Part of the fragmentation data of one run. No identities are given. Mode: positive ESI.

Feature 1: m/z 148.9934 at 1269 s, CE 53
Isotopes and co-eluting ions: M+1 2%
peak,mass/charge,RelativeIntensity %
1,53.2340,67
2,53.3448,64
3,57.1847,84
4,62.1338,71
5,76.9397,83
6,85.7539,92
7,87.4633,100
8,101.5959,92
9,103.5471,83
10,104.5247,75
11,118.9280,81
12,120.0933,84

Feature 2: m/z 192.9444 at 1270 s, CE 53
peak,mass/charge,RelativeIntensity %
1,50.4579,70
2,51.1303,77
3,51.8120,70
4,56.2634,77
5,61.5017,75
6,65.1583,88
7,97.0692,80
8,152.0657,100
9,161.8995,98

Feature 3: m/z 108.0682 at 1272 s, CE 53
peak,mass/charge,RelativeIntensity %
1,63.0000,100
2,74.0544,83
3,87.9527,89

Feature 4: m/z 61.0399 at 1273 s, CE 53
peak,mass/charge,RelativeIntensity %
1,54.0269,15
2,55.3795,19
3,57.2270,19
4,61.0399,100

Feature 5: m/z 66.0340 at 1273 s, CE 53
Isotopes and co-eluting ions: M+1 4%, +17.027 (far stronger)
peak,mass/charge,RelativeIntensity %
1,50.0064,3
2,51.5620,3
3,55.4637,4
4,61.5439,5
5,66.0340,100

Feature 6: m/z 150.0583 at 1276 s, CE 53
peak,mass/charge,RelativeIntensity %
1,56.0499,100
2,61.0112,79
3,92.0037,33
4,104.0534,71
5,133.0329,29

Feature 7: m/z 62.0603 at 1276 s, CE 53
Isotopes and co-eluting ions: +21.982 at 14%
peak,mass/charge,RelativeIntensity %
1,51.8645,14
2,55.3546,12
3,55.4308,12
4,55.5602,12
5,59.2661,14
6,62.0604,100

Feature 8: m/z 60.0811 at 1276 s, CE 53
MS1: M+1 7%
peak,mass/charge,RelativeIntensity %
1,60.0447,7
2,60.0558,2
3,60.0811,100

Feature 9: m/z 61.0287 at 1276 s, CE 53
peak,mass/charge,RelativeIntensity %
1,50.6690,20
2,51.4546,22
3,52.6491,20
4,61.0289,100

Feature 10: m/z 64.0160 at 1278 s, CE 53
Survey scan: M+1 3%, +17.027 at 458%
peak,mass/charge,RelativeIntensity %
1,50.7136,43
2,55.8458,44
3,59.7973,46
4,64.0185,100

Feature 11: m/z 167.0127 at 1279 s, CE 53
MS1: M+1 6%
peak,mass/charge,RelativeIntensity %
1,84.9598,100
2,102.9351,49
3,108.0723,47
4,110.0786,47
5,111.8469,55
6,121.0847,86

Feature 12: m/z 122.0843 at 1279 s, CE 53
peak,mass/charge,RelativeIntensity %
1,75.0757,100
2,92.0032,16
3,96.0441,7
4,105.0700,57
5,122.0845,19

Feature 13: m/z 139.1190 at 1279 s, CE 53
peak,mass/charge,RelativeIntensity %
1,67.0553,18
2,91.9996,23
3,92.0046,45
4,92.1104,100
5,121.0392,24

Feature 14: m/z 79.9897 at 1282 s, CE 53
peak,mass/charge,RelativeIntensity %
1,52.2456,84
2,53.5166,80
3,70.6074,90
4,72.6862,100

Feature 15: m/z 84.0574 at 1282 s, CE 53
peak,mass/charge,RelativeIntensity %
1,55.9444,56
2,56.0500,100
3,71.9072,54

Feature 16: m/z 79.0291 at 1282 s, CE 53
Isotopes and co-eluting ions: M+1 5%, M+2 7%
peak,mass/charge,RelativeIntensity %
1,52.0186,100

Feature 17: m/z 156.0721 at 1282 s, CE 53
peak,mass/charge,RelativeIntensity %
1,58.0655,100
2,60.0569,80
3,63.0176,62
4,92.0019,52
5,114.0664,63
6,115.0702,82

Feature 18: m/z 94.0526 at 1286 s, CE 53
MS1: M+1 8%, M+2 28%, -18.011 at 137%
peak,mass/charge,RelativeIntensity %
1,52.0187,100
2,86.0632,99

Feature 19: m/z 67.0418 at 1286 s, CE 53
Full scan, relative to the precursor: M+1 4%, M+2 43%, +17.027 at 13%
peak,mass/charge,RelativeIntensity %
1,55.9170,100

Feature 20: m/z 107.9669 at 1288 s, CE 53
peak,mass/charge,RelativeIntensity %
1,50.2562,51
2,52.6338,46
3,59.2331,50
4,62.4002,54
5,62.9999,100
6,76.0417,56
7,95.5389,55

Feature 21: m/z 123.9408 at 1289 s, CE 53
peak,mass/charge,RelativeIntensity %
1,53.0536,17
2,59.0679,29
3,77.0915,100
4,81.0529,22

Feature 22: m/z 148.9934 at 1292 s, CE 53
peak,mass/charge,RelativeIntensity %
1,85.0571,84
2,92.0038,100
3,108.8466,87
4,117.8964,83

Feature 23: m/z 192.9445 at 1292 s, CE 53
peak,mass/charge,RelativeIntensity %
1,55.8672,76
2,99.1012,94
3,125.5603,81
4,189.2268,100

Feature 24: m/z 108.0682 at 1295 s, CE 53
peak,mass/charge,RelativeIntensity %
1,62.9998,100
2,77.9075,40
3,84.8916,39

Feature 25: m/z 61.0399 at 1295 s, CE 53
peak,mass/charge,RelativeIntensity %
1,54.9153,23
2,55.2181,22
3,56.2673,25
4,61.0399,100

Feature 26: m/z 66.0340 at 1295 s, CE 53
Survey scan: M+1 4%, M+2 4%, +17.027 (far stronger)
peak,mass/charge,RelativeIntensity %
1,55.8150,4
2,61.5297,4
3,66.0341,100

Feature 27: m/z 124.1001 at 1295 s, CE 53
peak,mass/charge,RelativeIntensity %
1,59.0682,32
2,75.0063,30
3,77.0915,100
4,92.0008,36

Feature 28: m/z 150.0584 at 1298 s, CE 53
peak,mass/charge,RelativeIntensity %
1,56.0498,100
2,61.0110,78
3,71.0326,27
4,104.0529,69
5,133.0317,28

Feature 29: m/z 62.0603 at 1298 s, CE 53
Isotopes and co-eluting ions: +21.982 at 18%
peak,mass/charge,RelativeIntensity %
1,54.2213,10
2,58.9393,11
3,62.0604,100

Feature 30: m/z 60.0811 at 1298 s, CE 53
peak,mass/charge,RelativeIntensity %
1,55.0820,1
2,60.0811,100

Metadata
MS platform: Thermo Q Exactive Orbitrap
Run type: blank
Title: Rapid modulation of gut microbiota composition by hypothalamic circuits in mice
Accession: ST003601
